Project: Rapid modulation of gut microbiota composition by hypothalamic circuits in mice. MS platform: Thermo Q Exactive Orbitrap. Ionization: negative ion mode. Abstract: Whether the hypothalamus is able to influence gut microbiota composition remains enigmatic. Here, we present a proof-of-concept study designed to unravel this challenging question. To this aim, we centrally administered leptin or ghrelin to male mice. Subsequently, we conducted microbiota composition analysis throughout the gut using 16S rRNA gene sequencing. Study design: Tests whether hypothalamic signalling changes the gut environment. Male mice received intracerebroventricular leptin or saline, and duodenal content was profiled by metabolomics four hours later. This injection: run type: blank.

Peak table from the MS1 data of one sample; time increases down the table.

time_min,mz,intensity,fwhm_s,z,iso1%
6.82,467.3014,3.6e4,71,-,-
6.82,291.8989,3.3e4,71,-,-
6.82,130.0885,3.0e4,80,-,-
6.82,403.3071,2.4e4,25,-,-
6.88,137.0005,6.5e4,41,-,-
6.88,187.9350,3.2e4,26,-,-
6.93,90.9804,2.0e5,58,-,-
6.93,94.9815,1.4e5,13,-,-
6.93,179.9591,6.9e4,16,-,-
6.93,112.0417,4.0e4,138,-,-
6.93,137.9062,3.3e4,116,-,-
6.98,216.8814,1.7e5,74,-,-
6.98,159.8462,1.1e5,48,-,-
6.98,255.0879,7.7e4,22,-,-
6.98,264.8800,4.3e4,61,-,-
6.98,90.9856,4.3e4,45,-,-
6.98,173.0829,4.2e4,13,-,-
6.98,331.9189,3.6e4,45,-,-
6.98,282.8411,3.4e4,58,-,-
6.98,236.0053,3.3e4,22,-,-
7.03,497.1665,2.0e5,16,-,-
7.03,177.9065,1.7e5,238,-,-
7.03,519.1490,6.2e4,13,-,-
7.03,160.8501,4.9e4,13,-,-
7.03,98.9076,3.8e4,51,-,-
7.03,181.9007,3.2e4,83,-,-
7.03,73.0296,2.2e4,22,-,-
7.09,152.8848,9.4e4,70,-,-
7.09,241.0726,9.4e4,13,-,-
7.09,160.8358,6.1e4,35,-,-
7.09,157.8731,4.8e4,83,-,-
7.09,168.8588,3.3e4,58,-,-
7.09,179.9110,3.2e4,22,-,-
7.14,179.9037,1.3e5,251,-,-
7.14,155.8753,9.2e4,119,-,-
7.14,246.9273,6.3e4,103,-,-
7.14,157.0129,5.8e4,58,-,-
7.14,250.9201,4.3e4,128,-,-
7.14,226.8243,3.6e4,32,-,-
7.14,312.9289,3.6e4,48,-,-
7.14,299.9190,3.4e4,26,-,-
7.14,217.8779,3.2e4,26,-,-
7.14,134.0506,3.1e4,29,-,-
7.14,194.9248,3.0e4,35,-,-
7.14,166.8618,2.7e4,41,-,-
7.19,97.9660,1.2e5,19,-,-
7.19,187.8709,8.1e4,22,-,-
7.19,204.9326,6.8e4,167,-,-
7.19,145.9509,4.4e4,180,-,-
7.19,316.9101,3.8e4,119,-,-
7.19,306.0763,3.6e4,93,-,-
7.19,163.9299,3.5e4,39,-,-
7.19,195.9064,2.6e4,19,-,-
7.25,215.8810,1.1e5,58,-,-
7.25,170.8851,6.0e4,58,-,-
7.25,181.9482,4.8e4,119,-,-
7.25,110.9866,3.8e4,41,-,-
7.25,175.0116,3.2e4,39,-,-
7.25,159.0787,2.6e4,23,-,-
7.30,92.0106,6.4e4,35,-,-
7.30,237.9505,3.4e4,58,-,-
7.30,189.0417,3.1e4,32,-,-
7.35,249.9217,1.2e5,164,-,-
7.35,247.8925,6.4e4,103,-,-
7.35,139.8739,5.3e4,106,-,-
7.35,136.0358,4.0e4,99,-,-
7.35,178.9213,3.7e4,32,-,-
7.41,186.8649,1.4e5,74,-,-
7.41,237.8613,4.6e4,90,-,-
7.41,226.9095,3.9e4,35,-,-
7.41,200.0323,2.5e4,35,-,-
7.46,218.8767,2.2e5,103,-,-
7.46,186.8983,2.1e5,84,-,-
7.46,197.8905,1.6e5,77,-,-
7.46,207.9192,1.1e5,109,-,-
7.46,213.8839,8.1e4,67,-,-
7.46,262.9373,4.7e4,122,-,-
7.46,338.9724,4.1e4,48,-,-
7.46,201.1251,2.4e4,19,-,-
7.52,157.8844,9.0e4,87,-,-
7.52,193.8548,6.5e4,87,-,-
7.52,191.8633,5.2e4,55,-,-
7.52,192.8563,5.1e4,58,-,-
7.52,224.9090,4.7e4,122,-,-
7.52,313.0983,3.7e4,61,-,-
7.52,297.1130,3.3e4,35,-,-
7.52,188.9502,3.1e4,54,-,-
7.52,325.2387,2.3e4,26,-,-
7.57,163.8739,1.2e5,80,-,-
7.57,187.8700,1.1e5,36,-,-
7.57,162.8473,1.0e5,39,-,-
7.57,187.8547,7.9e4,29,-,-
7.57,239.9135,4.1e4,55,-,-
7.57,134.0189,3.9e4,90,-,-
7.57,113.0258,3.7e4,16,-,-
7.62,187.8713,1.3e5,80,-,-
7.62,162.8344,8.6e4,48,-,-
7.62,138.8614,8.6e4,180,-,-
7.62,165.9070,7.9e4,238,-,-
7.62,145.8633,6.9e4,48,-,-
